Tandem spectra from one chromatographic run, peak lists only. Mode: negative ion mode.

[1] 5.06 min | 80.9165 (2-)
80.917 (1.00) / 80.965 (0.01)

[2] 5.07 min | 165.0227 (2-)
78.986 (0.24) / 79.957 (0.30) / 80.965 (0.14) / 94.981 (0.28) / 114.911 (0.02) / 121.030 (0.09) / 121.066 (0.16) / 149.010 (0.13) / 165.023 (1.00) / 173.800 (0.02)

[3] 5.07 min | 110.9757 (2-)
61.436 (0.01) / 74.964 (0.01) / 79.957 (0.07) / 80.550 (0.01) / 80.965 (0.02) / 95.934 (0.03) / 95.952 (0.01) / 110.976 (1.00) / 116.075 (0.01) / 120.018 (0.01)

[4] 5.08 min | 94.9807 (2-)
67.030 (0.01) / 71.771 (0.01) / 76.230 (0.01) / 79.957 (0.28) / 94.981 (1.00) / 106.948 (0.01)

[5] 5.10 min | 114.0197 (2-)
56.638 (0.01) / 57.054 (0.01) / 57.261 (0.01) / 59.103 (0.01) / 63.633 (0.01) / 71.802 (0.01) / 82.090 (0.01) / 86.024 (0.01) / 92.022 (0.01) / 114.020 (1.00)

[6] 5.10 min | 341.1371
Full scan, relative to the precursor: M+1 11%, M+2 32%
71.018 (0.69) / 108.025 (0.64) / 175.043 (0.63) / 187.188 (0.67) / 267.124 (1.00)

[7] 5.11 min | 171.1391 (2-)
96.960 (0.05) / 171.139 (1.00)

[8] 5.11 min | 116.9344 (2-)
99.926 (0.28) / 116.934 (1.00)

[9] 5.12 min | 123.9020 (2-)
50.333 (0.01) / 63.475 (0.01) / 74.474 (0.01) / 79.957 (0.04) / 85.291 (0.01) / 91.987 (0.01) / 94.981 (0.01) / 95.984 (0.01) / 123.902 (1.00) / 130.969 (0.01)

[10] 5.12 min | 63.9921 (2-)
54.331 (0.01) / 63.992 (1.00)

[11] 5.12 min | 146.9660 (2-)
61.988 (1.00) / 74.964 (0.04) / 91.633 (0.02)

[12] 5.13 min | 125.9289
73.095 (0.02) / 79.931 (0.01) / 125.929 (1.00)

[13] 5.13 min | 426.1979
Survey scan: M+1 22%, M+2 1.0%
61.988 (1.00)

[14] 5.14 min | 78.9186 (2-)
78.919 (1.00)

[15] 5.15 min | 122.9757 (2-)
59.013 (0.01) / 64.970 (0.02) / 79.957 (0.57) / 94.981 (0.51) / 122.976 (1.00)

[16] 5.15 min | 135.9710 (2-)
80.965 (0.07) / 105.960 (0.03) / 108.046 (0.01) / 109.942 (0.02) / 135.971 (1.00)

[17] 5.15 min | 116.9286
99.926 (0.11) / 116.929 (1.00)

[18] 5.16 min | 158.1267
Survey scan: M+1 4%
78.919 (0.08) / 158.127 (1.00)

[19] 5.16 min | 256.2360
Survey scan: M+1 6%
51.922 (0.02) / 65.015 (0.03) / 72.092 (0.02) / 139.098 (0.03) / 187.199 (0.03) / 256.236 (1.00)

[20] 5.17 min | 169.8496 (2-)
78.919 (0.06) / 80.917 (0.11) / 169.850 (1.00)

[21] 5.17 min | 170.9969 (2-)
73.029 (0.03) / 78.919 (0.03) / 80.917 (0.03) / 96.960 (0.33) / 111.082 (0.04) / 153.092 (0.05) / 170.997 (1.00)

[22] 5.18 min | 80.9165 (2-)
80.917 (1.00)

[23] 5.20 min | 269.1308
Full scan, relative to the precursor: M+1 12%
62.964 (1.00) / 72.993 (0.06) / 269.131 (0.38)

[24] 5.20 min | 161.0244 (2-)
117.035 (0.28) / 161.025 (1.00)

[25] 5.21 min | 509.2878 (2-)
152.996 (0.09) / 281.249 (1.00)

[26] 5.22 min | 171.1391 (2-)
59.013 (0.03) / 73.029 (0.02) / 74.007 (0.11) / 96.960 (0.05) / 99.082 (0.02) / 111.082 (0.05) / 127.077 (0.03) / 127.113 (0.07) / 153.092 (0.06) / 171.139 (1.00)

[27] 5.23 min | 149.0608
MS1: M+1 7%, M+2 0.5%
105.071 (1.00) / 149.061 (1.00)

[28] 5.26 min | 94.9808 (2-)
76.970 (0.01) / 79.957 (0.26) / 94.981 (1.00)

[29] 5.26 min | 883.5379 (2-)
78.959 (0.30) / 96.970 (0.09) / 152.996 (0.33) / 223.001 (0.15) / 241.012 (0.70) / 255.233 (0.07) / 259.022 (0.07) / 259.243 (0.08) / 281.249 (1.00) / 303.233 (0.61)

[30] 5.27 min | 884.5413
78.959 (0.47) / 96.970 (0.15) / 152.996 (0.49) / 223.001 (0.21) / 241.012 (1.00) / 242.015 (0.14) / 281.249 (0.98) / 282.252 (0.58) / 303.233 (0.59) / 304.236 (0.40)

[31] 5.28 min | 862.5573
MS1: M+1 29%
78.959 (0.22) / 96.970 (0.07) / 152.996 (0.26) / 223.001 (0.11) / 241.012 (0.48) / 242.015 (0.08) / 279.233 (0.05) / 281.249 (1.00) / 282.252 (0.65) / 283.265 (0.05)

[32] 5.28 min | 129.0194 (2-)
59.013 (0.02) / 85.029 (1.00) / 85.066 (0.03) / 111.045 (0.03) / 129.019 (0.10)

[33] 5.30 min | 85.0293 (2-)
85.029 (1.00) / 91.633 (0.06)

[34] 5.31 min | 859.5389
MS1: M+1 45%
78.959 (0.41) / 96.970 (0.12) / 152.996 (0.48) / 223.001 (0.22) / 241.012 (1.00) / 255.233 (0.62) / 259.022 (0.10) / 279.233 (0.84) / 281.249 (0.83) / 305.249 (0.49)

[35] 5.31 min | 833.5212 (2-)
78.959 (0.29) / 96.970 (0.09) / 152.996 (0.36) / 223.001 (0.16) / 241.012 (0.71) / 253.217 (0.95) / 255.233 (0.20) / 259.022 (0.08) / 279.233 (0.22) / 281.249 (1.00)

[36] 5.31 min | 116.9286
71.050 (0.02) / 73.029 (0.02) / 87.045 (0.03) / 99.926 (0.11) / 116.929 (1.00)

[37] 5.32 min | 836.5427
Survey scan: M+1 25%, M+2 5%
78.959 (0.60) / 152.996 (0.80) / 223.001 (0.23) / 241.012 (0.92) / 242.015 (0.16) / 255.233 (0.99) / 256.236 (0.58) / 281.249 (1.00) / 282.252 (0.70) / 283.264 (0.63)

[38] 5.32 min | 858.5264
78.959 (0.44) / 96.970 (0.13) / 152.996 (0.48) / 223.001 (0.19) / 241.012 (0.92) / 242.015 (0.14) / 255.233 (1.00) / 256.236 (0.53) / 303.233 (0.54) / 304.236 (0.45)

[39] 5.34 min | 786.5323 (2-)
78.959 (0.38) / 96.970 (0.07) / 152.996 (0.69) / 279.233 (0.18) / 281.249 (1.00) / 283.264 (0.53) / 417.241 (0.03)

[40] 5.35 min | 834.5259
78.959 (0.49) / 152.996 (0.81) / 223.001 (0.12) / 241.012 (0.48) / 253.217 (0.49) / 254.221 (0.28) / 255.233 (0.14) / 281.249 (0.51) / 282.252 (0.31) / 283.264 (1.00)

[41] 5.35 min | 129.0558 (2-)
57.034 (0.03) / 59.013 (0.05) / 85.029 (1.00) / 129.056 (0.09)

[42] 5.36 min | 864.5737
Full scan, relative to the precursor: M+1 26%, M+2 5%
78.959 (0.36) / 96.970 (0.12) / 152.996 (0.40) / 223.001 (0.19) / 241.012 (0.75) / 242.015 (0.14) / 281.249 (1.00) / 282.252 (0.79) / 283.265 (0.67) / 284.268 (0.49)

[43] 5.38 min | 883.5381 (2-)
78.959 (0.31) / 96.970 (0.09) / 152.996 (0.33) / 223.001 (0.16) / 241.012 (0.75) / 255.233 (0.10) / 259.022 (0.09) / 259.243 (0.08) / 281.249 (1.00) / 303.233 (0.63)

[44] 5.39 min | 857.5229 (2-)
78.959 (0.27) / 96.970 (0.08) / 152.996 (0.33) / 223.001 (0.14) / 241.012 (0.68) / 255.233 (1.00) / 259.022 (0.08) / 259.243 (0.08) / 297.038 (0.07) / 303.233 (0.67)

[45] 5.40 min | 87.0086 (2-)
51.015 (0.02) / 52.244 (0.02) / 55.959 (0.02) / 62.194 (0.02) / 87.009 (1.00) / 90.829 (0.02) / 91.631 (0.11) / 91.634 (0.12) / 95.657 (0.02) / 103.297 (0.02)

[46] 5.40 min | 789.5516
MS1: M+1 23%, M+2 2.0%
78.959 (0.50) / 96.970 (0.10) / 152.996 (0.85) / 153.999 (0.07) / 281.249 (0.35) / 282.252 (0.25) / 283.264 (1.00) / 284.268 (0.76) / 420.261 (0.03) / 438.271 (0.03)

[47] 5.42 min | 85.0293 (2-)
74.363 (0.01) / 85.029 (1.00) / 91.632 (0.01)

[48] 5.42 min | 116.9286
71.050 (0.01) / 73.029 (0.02) / 99.926 (0.10) / 116.929 (1.00)

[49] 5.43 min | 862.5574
78.959 (0.22) / 96.970 (0.06) / 152.996 (0.24) / 223.001 (0.12) / 241.012 (0.47) / 242.015 (0.07) / 259.022 (0.06) / 281.249 (1.00) / 282.252 (0.66) / 283.265 (0.06)

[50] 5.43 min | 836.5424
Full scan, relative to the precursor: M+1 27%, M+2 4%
78.959 (0.54) / 96.970 (0.15) / 152.996 (0.87) / 223.001 (0.21) / 241.012 (0.92) / 255.233 (0.95) / 256.236 (0.56) / 281.249 (1.00) / 282.252 (0.75) / 283.264 (0.70)

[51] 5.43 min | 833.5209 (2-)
78.959 (0.30) / 96.970 (0.08) / 152.996 (0.36) / 223.001 (0.17) / 241.012 (0.66) / 253.217 (0.98) / 255.233 (0.22) / 279.233 (0.23) / 281.249 (1.00) / 297.038 (0.09)

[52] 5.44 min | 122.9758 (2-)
59.013 (0.01) / 64.970 (0.02) / 79.957 (0.56) / 94.981 (0.52) / 122.976 (1.00)

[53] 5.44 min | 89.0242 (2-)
71.013 (0.03) / 87.009 (0.02) / 89.024 (1.00)

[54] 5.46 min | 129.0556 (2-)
85.029 (1.00) / 91.633 (0.02) / 129.056 (0.03)

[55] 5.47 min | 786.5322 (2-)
78.959 (0.36) / 96.970 (0.06) / 152.996 (0.70) / 279.233 (0.16) / 281.249 (1.00) / 283.264 (0.54) / 417.242 (0.03) / 435.252 (0.02)

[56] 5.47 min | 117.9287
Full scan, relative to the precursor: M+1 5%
100.926 (0.10) / 117.929 (1.00)

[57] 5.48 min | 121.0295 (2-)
52.882 (0.01) / 76.970 (0.01) / 78.661 (0.01) / 91.633 (0.01) / 93.035 (0.03) / 102.852 (0.01) / 104.557 (0.01) / 121.030 (1.00) / 127.984 (0.01) / 137.314 (0.01)

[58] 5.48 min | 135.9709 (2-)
80.965 (0.07) / 105.960 (0.03) / 109.942 (0.15) / 135.971 (1.00)

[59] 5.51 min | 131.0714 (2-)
59.013 (0.05) / 71.050 (0.02) / 73.029 (0.04) / 85.029 (0.03) / 85.066 (0.23) / 87.045 (1.00) / 113.024 (0.06) / 113.061 (0.09) / 131.071 (0.45)

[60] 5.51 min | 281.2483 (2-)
85.029 (0.03) / 96.960 (0.01) / 129.019 (0.04) / 281.249 (1.00)

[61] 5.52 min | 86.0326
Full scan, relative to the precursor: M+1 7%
53.174 (0.02) / 53.501 (0.02) / 56.611 (0.03) / 60.173 (0.03) / 86.033 (1.00)

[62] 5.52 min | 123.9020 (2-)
79.957 (0.03) / 94.981 (0.02) / 95.980 (0.01) / 123.902 (1.00)

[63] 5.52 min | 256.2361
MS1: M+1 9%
256.236 (1.00)

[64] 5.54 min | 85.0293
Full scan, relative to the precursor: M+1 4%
84.951 (0.03) / 85.029 (1.00)

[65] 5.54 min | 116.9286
71.050 (0.01) / 73.029 (0.02) / 99.926 (0.11) / 116.929 (1.00)

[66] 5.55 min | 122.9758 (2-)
59.013 (0.01) / 64.970 (0.02) / 79.957 (0.55) / 94.981 (0.52) / 122.976 (1.00)

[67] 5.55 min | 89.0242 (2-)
60.993 (0.01) / 71.014 (0.01) / 73.632 (0.01) / 74.427 (0.01) / 75.821 (0.01) / 84.916 (0.01) / 87.008 (0.01) / 89.024 (1.00)

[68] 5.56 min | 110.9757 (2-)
67.018 (0.01) / 79.957 (0.08) / 80.965 (0.02) / 83.050 (0.01) / 95.934 (0.01) / 95.952 (0.03) / 110.976 (1.00)

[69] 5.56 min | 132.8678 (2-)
55.359 (0.01) / 72.993 (0.01) / 75.008 (0.03) / 85.029 (0.03) / 87.045 (0.01) / 115.004 (0.02) / 124.609 (0.01) / 132.868 (1.00) / 140.961 (0.01) / 147.595 (0.01)

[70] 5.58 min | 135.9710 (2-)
80.965 (0.08) / 105.960 (0.03) / 109.942 (0.14) / 135.971 (1.00)

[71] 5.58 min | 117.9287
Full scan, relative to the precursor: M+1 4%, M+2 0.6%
100.926 (0.10) / 117.929 (1.00)

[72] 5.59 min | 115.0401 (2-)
59.013 (0.05) / 71.013 (0.11) / 71.050 (1.00) / 97.030 (0.13) / 97.931 (0.15) / 115.040 (0.72)

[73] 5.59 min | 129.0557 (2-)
85.029 (1.00) / 129.056 (0.03)

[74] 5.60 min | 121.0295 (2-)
61.586 (0.01) / 64.054 (0.01) / 72.700 (0.01) / 76.970 (0.01) / 77.443 (0.01) / 77.703 (0.01) / 87.945 (0.01) / 91.632 (0.01) / 93.035 (0.01) / 121.030 (1.00)

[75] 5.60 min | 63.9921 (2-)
63.962 (0.05) / 63.992 (1.00)

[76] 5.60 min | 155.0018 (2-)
66.803 (0.12) / 86.604 (0.12) / 96.960 (0.19) / 103.778 (0.16) / 111.082 (0.12) / 120.697 (0.13) / 124.464 (0.12) / 138.119 (0.12) / 155.003 (1.00) / 159.858 (0.13)

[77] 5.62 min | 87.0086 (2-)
55.859 (0.03) / 57.507 (0.03) / 70.907 (0.03) / 72.327 (0.04) / 76.055 (0.03) / 87.009 (1.00) / 88.855 (0.03) / 101.969 (0.04) / 104.152 (0.03)

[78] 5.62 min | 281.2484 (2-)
85.029 (0.03) / 129.019 (0.04) / 281.249 (1.00)

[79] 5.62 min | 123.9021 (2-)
79.957 (0.03) / 80.957 (0.01) / 94.981 (0.01) / 95.980 (0.01) / 95.984 (0.01) / 123.902 (1.00)

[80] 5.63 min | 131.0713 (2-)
59.013 (0.04) / 71.050 (0.03) / 85.029 (0.04) / 85.066 (0.23) / 87.045 (1.00) / 113.024 (0.07) / 113.061 (0.16) / 131.071 (0.46)

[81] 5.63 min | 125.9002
56.980 (0.02) / 57.975 (0.01) / 82.030 (0.01) / 83.991 (0.01) / 125.900 (1.00)

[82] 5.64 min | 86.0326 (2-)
57.862 (0.06) / 59.106 (0.06) / 60.521 (0.06) / 63.780 (0.06) / 72.107 (0.06) / 73.516 (0.06) / 76.201 (0.07) / 82.250 (0.06) / 86.033 (1.00) / 88.573 (0.06)

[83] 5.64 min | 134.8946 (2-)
69.802 (0.01) / 71.651 (0.01) / 89.181 (0.01) / 91.634 (0.01) / 92.025 (0.01) / 93.274 (0.01) / 132.179 (0.01) / 134.895 (1.00) / 151.966 (0.01)

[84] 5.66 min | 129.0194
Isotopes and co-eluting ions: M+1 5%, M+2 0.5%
85.029 (1.00) / 129.019 (0.11)

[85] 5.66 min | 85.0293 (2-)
52.779 (0.01) / 52.838 (0.01) / 61.428 (0.01) / 66.677 (0.01) / 75.841 (0.01) / 76.920 (0.01) / 81.790 (0.01) / 85.029 (1.00) / 88.617 (0.01)

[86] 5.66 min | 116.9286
73.029 (0.01) / 99.926 (0.11) / 116.929 (1.00)

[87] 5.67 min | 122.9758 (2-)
59.013 (0.01) / 64.970 (0.02) / 79.957 (0.52) / 94.981 (0.49) / 122.976 (1.00)

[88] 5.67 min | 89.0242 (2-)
51.212 (0.01) / 53.753 (0.01) / 54.059 (0.01) / 54.633 (0.01) / 55.099 (0.01) / 63.642 (0.01) / 67.543 (0.02) / 76.922 (0.02) / 87.151 (0.01) / 89.024 (1.00)

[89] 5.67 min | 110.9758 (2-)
67.018 (0.01) / 79.957 (0.11) / 80.965 (0.02) / 95.952 (0.02) / 110.976 (1.00)

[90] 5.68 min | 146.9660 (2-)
61.988 (1.00) / 146.966 (0.02)

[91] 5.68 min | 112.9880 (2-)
68.995 (1.00) / 69.034 (0.07) / 84.993 (0.08) / 85.029 (0.04) / 86.033 (0.04) / 90.918 (0.04) / 95.694 (0.04) / 95.952 (0.17) / 112.988 (0.50) / 124.740 (0.04)

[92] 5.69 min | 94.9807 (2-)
51.273 (0.01) / 63.726 (0.01) / 64.234 (0.01) / 67.266 (0.01) / 69.662 (0.01) / 70.974 (0.01) / 76.914 (0.01) / 76.970 (0.11) / 79.957 (0.28) / 94.981 (1.00)

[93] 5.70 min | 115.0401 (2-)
71.013 (0.03) / 71.050 (1.00) / 97.030 (0.13) / 97.931 (0.03) / 115.040 (0.60)

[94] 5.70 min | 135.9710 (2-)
79.957 (0.01) / 80.965 (0.07) / 105.961 (0.03) / 109.942 (0.09) / 135.971 (1.00)

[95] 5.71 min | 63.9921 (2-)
63.962 (0.02) / 63.992 (1.00)

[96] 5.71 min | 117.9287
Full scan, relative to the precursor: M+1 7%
100.926 (0.10) / 117.929 (1.00)

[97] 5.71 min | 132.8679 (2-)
62.718 (0.01) / 78.730 (0.01) / 78.762 (0.01) / 86.706 (0.01) / 86.906 (0.01) / 101.729 (0.01) / 110.489 (0.01) / 115.003 (0.01) / 119.328 (0.01) / 132.868 (1.00)

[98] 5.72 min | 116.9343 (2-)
73.029 (0.11) / 99.926 (1.00)

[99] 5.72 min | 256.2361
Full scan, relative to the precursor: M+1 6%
59.609 (0.01) / 66.764 (0.01) / 70.470 (0.01) / 115.646 (0.01) / 130.632 (0.01) / 139.763 (0.01) / 153.138 (0.01) / 178.727 (0.02) / 244.698 (0.02) / 256.236 (1.00)

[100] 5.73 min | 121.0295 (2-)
68.200 (0.02) / 71.335 (0.02) / 74.945 (0.02) / 76.970 (0.02) / 96.622 (0.02) / 108.886 (0.02) / 121.030 (1.00) / 127.684 (0.02) / 132.692 (0.02) / 135.714 (0.02)

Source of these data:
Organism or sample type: Mus musculus
Mass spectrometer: Thermo Exactive Plus Orbitrap
Material: bone marrow-derived macrophages
Treatment: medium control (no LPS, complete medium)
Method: HILIC, negative mode
Time: 9 h
Genotype: wild type
This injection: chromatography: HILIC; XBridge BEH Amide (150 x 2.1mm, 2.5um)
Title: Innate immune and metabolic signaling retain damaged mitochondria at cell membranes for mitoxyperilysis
